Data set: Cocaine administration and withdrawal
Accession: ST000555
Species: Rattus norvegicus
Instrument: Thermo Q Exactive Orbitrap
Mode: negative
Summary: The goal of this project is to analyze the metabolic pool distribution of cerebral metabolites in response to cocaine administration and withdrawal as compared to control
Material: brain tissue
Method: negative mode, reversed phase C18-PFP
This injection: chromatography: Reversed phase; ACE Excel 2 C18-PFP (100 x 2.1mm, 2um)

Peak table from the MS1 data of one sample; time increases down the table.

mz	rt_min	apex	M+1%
804.6	6.11	1.7e4	-
522.5	6.11	1.7e4	49
811.5	6.11	1.7e4	-
297.3	6.11	1.6e4	-
904.9	6.11	1.6e4	-
942.2	6.11	1.5e4	-
773.6	6.11	1.5e4	-
855.7	6.11	1.5e4	-
915.3	6.11	1.3e4	-
563.7	6.11	1.2e4	-
617.5	6.11	9.5e3	46
683.8	6.11	8.1e3	-
992.6	6.11	7.9e3	-
971.2	6.11	7.7e3	-
467.4	6.11	6.2e3	-
757.6	6.11	5.9e3	-
631.6	6.11	5.5e3	-
793.5	6.12	3.4e4	54
879.7	6.12	2.3e4	-
834.6	6.12	2.0e4	-
822.3	6.12	1.7e4	-
85.0	6.12	1.4e4	-
893.0	6.12	9.1e3	-
813.3	6.12	6.5e3	-
354.3	6.12	6.0e3	-
722.4	6.12	5.6e3	-
890.3	6.13	3.2e4	-
672.7	6.13	2.0e4	-
751.6	6.13	1.7e4	71
885.8	6.13	1.5e4	-
947.6	6.13	1.3e4	-
841.1	6.13	1.2e4	-
923.0	6.13	1.1e4	-
958.2	6.13	1.1e4	-
954.9	6.13	9.7e3	-
670.8	6.13	9.6e3	-
980.7	6.13	7.8e3	-
999.6	6.13	7.0e3	-
744.6	6.13	6.5e3	77
946.3	6.13	6.0e3	-
375.2	6.13	6.0e3	-
930.1	6.14	3.2e4	47
814.3	6.14	1.9e4	-
685.8	6.14	1.9e4	66
855.9	6.14	1.8e4	-
916.5	6.14	1.7e4	54
647.5	6.14	1.4e4	-
798.1	6.14	1.2e4	-
731.6	6.14	1.2e4	-
776.6	6.14	1.2e4	-
848.3	6.14	1.0e4	79
710.7	6.14	8.8e3	-
308.4	6.14	7.7e3	-
421.6	6.14	7.5e3	-
962.6	6.14	6.6e3	-
783.6	6.14	5.9e3	-
561.6	6.15	2.7e4	-
805.6	6.15	2.4e4	68
880.7	6.15	2.1e4	-
355.0	6.15	1.4e4	-
663.9	6.15	1.2e4	-
795.8	6.15	9.1e3	-
897.9	6.15	6.4e3	-
811.0	6.15	3.1e4	-
758.4	6.15	3.1e4	-
904.3	6.15	2.6e4	-
658.8	6.15	2.5e4	-
583.4	6.15	2.0e4	44
616.8	6.15	1.7e4	-
184.0	6.15	1.5e4	-
702.6	6.15	1.3e4	63
306.4	6.15	1.2e4	-
989.7	6.15	1.2e4	-
956.2	6.15	1.1e4	-
895.3	6.15	9.7e3	-
988.3	6.15	9.4e3	-
941.4	6.15	8.8e3	-
687.7	6.15	8.5e3	-
997.4	6.15	8.0e3	-
797.4	6.15	7.9e3	-
734.6	6.15	7.2e3	-
381.5	6.15	7.1e3	-
898.7	6.15	7.0e3	-
746.8	6.15	6.7e3	-
911.2	6.15	5.4e3	-
951.0	6.16	3.3e4	-
305.3	6.16	2.5e4	-
615.5	6.16	2.0e4	56
171.1	6.16	1.3e4	-
636.2	6.16	9.6e3	-
967.9	6.16	8.5e3	-
988.9	6.16	8.3e3	-
422.6	6.16	8.0e3	-
975.5	6.16	7.8e3	-
382.7	6.16	7.5e3	-
620.7	6.16	6.9e3	-
684.7	6.17	3.6e4	-
953.2	6.17	1.6e4	-
809.2	6.17	1.5e4	-
562.6	6.17	1.4e4	-
647.9	6.17	1.2e4	-
802.5	6.17	1.1e4	-
701.6	6.17	1.1e4	-
978.1	6.17	1.1e4	-
855.4	6.17	1.0e4	-
965.3	6.17	1.0e4	-
733.4	6.17	6.8e3	-
123.0	6.17	6.1e3	-
994.4	6.17	5.8e3	-
537.6	6.17	5.6e3	-
738.5	6.18	2.7e4	52
685.3	6.18	2.5e4	-
750.6	6.18	2.4e4	-
836.1	6.18	1.1e4	-
914.4	6.18	1.1e4	-
784.1	6.18	8.9e3	-
322.4	6.18	7.0e3	-
902.4	6.18	2.0e4	63
829.4	6.18	1.8e4	-
896.4	6.18	9.0e3	-
630.5	6.18	7.4e3	-
827.4	6.18	7.3e3	-
982.6	6.18	6.3e3	-
730.5	6.18	6.1e3	-
920.6	6.18	5.9e3	-
700.6	6.19	2.1e4	-
441.4	6.19	2.1e4	-
815.5	6.19	1.9e4	-
840.0	6.19	1.3e4	-
964.5	6.19	9.3e3	-
671.1	6.19	9.1e3	-
944.9	6.19	9.1e3	-
619.6	6.19	8.3e3	-
632.8	6.19	7.5e3	-
482.4	6.19	6.4e3	-
493.4	6.19	6.0e3	-
433.6	6.19	6.0e3	-
665.0	6.19	5.8e3	-
867.0	6.20	3.3e4	-
699.5	6.20	2.9e4	-
425.4	6.20	2.3e4	-
888.9	6.20	1.4e4	-
957.3	6.20	1.2e4	-
392.4	6.20	1.0e4	-
856.5	6.20	1.0e4	-
800.2	6.20	9.5e3	-
931.7	6.20	9.2e3	65
827.8	6.20	8.0e3	-
415.2	6.20	8.0e3	-
732.6	6.20	7.8e3	-
986.0	6.20	7.0e3	-
912.4	6.20	6.3e3	79
900.4	6.20	5.7e3	-
799.1	6.20	5.4e3	-
927.1	6.21	3.3e4	-
842.6	6.21	1.7e4	-
939.3	6.21	1.6e4	83
995.3	6.21	7.0e3	-
713.5	6.21	5.5e3	-
329.3	6.21	1.8e4	-
398.5	6.21	1.5e4	-
966.6	6.21	1.4e4	-
782.0	6.21	1.3e4	-
893.9	6.21	1.1e4	-
712.7	6.21	5.6e3	-
354.9	6.22	2.7e4	-
828.3	6.22	1.6e4	-
720.6	6.22	1.5e4	-
905.1	6.22	1.2e4	-
803.4	6.22	1.2e4	-
922.7	6.22	6.6e3	-
400.8	6.22	5.4e3	-
832.8	6.23	3.5e4	-
834.4	6.23	2.2e4	35
973.2	6.23	1.7e4	-
697.6	6.23	1.3e4	-
780.6	6.23	1.3e4	60
399.2	6.23	1.1e4	-
963.9	6.23	1.1e4	-
372.7	6.23	1.0e4	-
629.6	6.23	9.1e3	-
948.2	6.23	8.5e3	-
922.1	6.23	7.2e3	-
943.3	6.23	7.0e3	-
933.5	6.23	6.6e3	89
888.3	6.23	6.1e3	-
734.1	6.23	5.5e3	-
795.1	6.24	1.4e4	-
776.5	6.24	1.2e4	45
907.3	6.24	1.1e4	-
880.8	6.24	1.0e4	-
826.3	6.24	9.6e3	57
887.7	6.24	8.7e3	-
955.4	6.24	8.1e3	-
970.3	6.24	7.8e3	-
990.4	6.24	6.9e3	-
977.0	6.24	6.8e3	-
811.9	6.24	6.5e3	-
961.5	6.24	6.2e3	-
183.2	6.24	5.7e3	-
